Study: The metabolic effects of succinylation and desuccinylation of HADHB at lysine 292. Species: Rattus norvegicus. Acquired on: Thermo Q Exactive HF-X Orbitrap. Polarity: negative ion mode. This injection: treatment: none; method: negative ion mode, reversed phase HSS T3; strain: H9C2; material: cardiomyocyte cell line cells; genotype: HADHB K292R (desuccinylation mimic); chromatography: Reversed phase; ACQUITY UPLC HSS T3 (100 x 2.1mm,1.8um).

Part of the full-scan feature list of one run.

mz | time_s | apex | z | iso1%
413.035 | 427 | 2.8e6 | 1 | 19
183.004 | 427 | 1.6e6 | - | -
601.045 | 427 | 1.2e6 | - | -
360.220 | 427 | 1.1e6 | - | -
323.168 | 427 | 1.1e6 | - | -
406.948 | 427 | 9.7e5 | - | -
85.003 | 427 | 8.1e5 | - | -
432.032 | 427 | 7.6e5 | - | -
282.994 | 427 | 7.2e5 | - | -
157.013 | 427 | 6.8e5 | - | -
233.103 | 427 | 6.6e5 | - | -
201.957 | 428 | 1.4e6 | - | -
446.997 | 428 | 1.2e6 | - | -
444.999 | 428 | 8.3e5 | - | -
523.062 | 428 | 6.5e5 | - | -
448.995 | 428 | 6.4e5 | - | -
381.140 | 428 | 6.2e5 | - | -
156.029 | 428 | 5.7e5 | - | -
369.199 | 428 | 4.7e5 | - | -
182.009 | 428 | 4.4e5 | - | -
841.492 | 428 | 4.4e5 | - | -
133.051 | 428 | 4.3e6 | - | -
131.035 | 428 | 4.3e6 | - | -
157.051 | 428 | 3.2e6 | - | -
163.062 | 428 | 3.2e6 | - | -
121.051 | 428 | 3.0e6 | - | -
92.024 | 428 | 3.0e6 | - | -
120.056 | 428 | 2.8e6 | - | -
118.040 | 428 | 2.6e6 | - | -
186.077 | 428 | 2.6e6 | - | -
109.039 | 428 | 2.5e6 | - | -
171.067 | 428 | 2.5e6 | - | -
122.035 | 428 | 1.8e6 | - | -
124.050 | 428 | 1.7e6 | - | -
159.066 | 428 | 1.7e6 | - | -
205.073 | 428 | 1.4e6 | - | -
116.024 | 428 | 1.3e6 | - | -
389.140 | 428 | 9.7e5 | - | -
307.122 | 428 | 8.9e5 | - | -
173.046 | 428 | 7.6e5 | - | -
185.082 | 428 | 6.3e5 | - | -
155.035 | 428 | 5.7e5 | - | -
96.008 | 428 | 5.2e5 | - | -
249.185 | 428 | 5.2e5 | - | -
101.982 | 428 | 4.8e5 | - | -
281.212 | 428 | 4.0e5 | - | -
411.039 | 429 | 2.8e6 | 1 | 21
449.056 | 429 | 2.1e6 | - | -
433.011 | 429 | 5.9e5 | - | -
387.183 | 429 | 4.0e5 | - | -
335.237 | 430 | 2.0e6 | - | -
762.515 | 430 | 5.5e5 | - | -
421.308 | 430 | 5.4e5 | - | -
309.120 | 430 | 5.0e5 | - | -
440.340 | 430 | 4.9e6 | 1 | 31
415.292 | 430 | 3.3e6 | - | -
760.643 | 430 | 2.6e6 | 1 | 73
416.299 | 430 | 2.5e6 | - | -
573.088 | 430 | 2.4e6 | 1 | 51
759.641 | 430 | 2.2e6 | - | -
425.319 | 430 | 1.8e6 | - | -
555.273 | 430 | 1.5e6 | - | -
426.324 | 430 | 1.2e6 | - | -
423.194 | 430 | 8.9e5 | - | -
507.273 | 430 | 7.7e5 | - | -
384.902 | 430 | 7.3e5 | - | -
645.132 | 430 | 7.2e5 | - | -
479.239 | 430 | 5.9e5 | - | -
351.221 | 430 | 4.9e5 | - | -
377.201 | 430 | 4.8e5 | - | -
528.276 | 430 | 4.7e5 | - | -
857.519 | 430 | 4.2e5 | - | -
299.203 | 431 | 3.6e6 | 1 | 23
225.185 | 431 | 2.4e6 | - | -
377.080 | 431 | 2.0e6 | 1 | 23
342.264 | 431 | 1.4e6 | - | -
531.273 | 431 | 1.0e6 | - | -
764.519 | 431 | 9.2e5 | 1 | 37
348.220 | 431 | 8.4e5 | - | -
382.904 | 431 | 7.8e5 | - | -
384.185 | 431 | 7.1e5 | - | -
378.308 | 431 | 6.8e5 | - | -
600.113 | 431 | 5.6e5 | - | -
738.504 | 431 | 5.5e5 | - | -
491.341 | 431 | 5.3e5 | - | -
77.794 | 431 | 4.8e5 | - | -
386.235 | 431 | 4.7e5 | - | -
237.186 | 431 | 4.4e5 | - | -
492.347 | 431 | 4.2e5 | - | -
271.209 | 432 | 1.6e6 | - | -
281.122 | 432 | 1.3e6 | - | -
396.920 | 432 | 9.4e5 | - | -
77.791 | 432 | 6.4e5 | - | -
418.863 | 432 | 4.1e5 | - | -
160.943 | 432 | 4.1e5 | - | -
413.139 | 433 | 1.1e6 | - | -
450.299 | 433 | 6.2e5 | - | -
394.923 | 433 | 6.1e5 | - | -
337.132 | 433 | 5.5e5 | - | -
107.043 | 433 | 3.7e6 | - | -
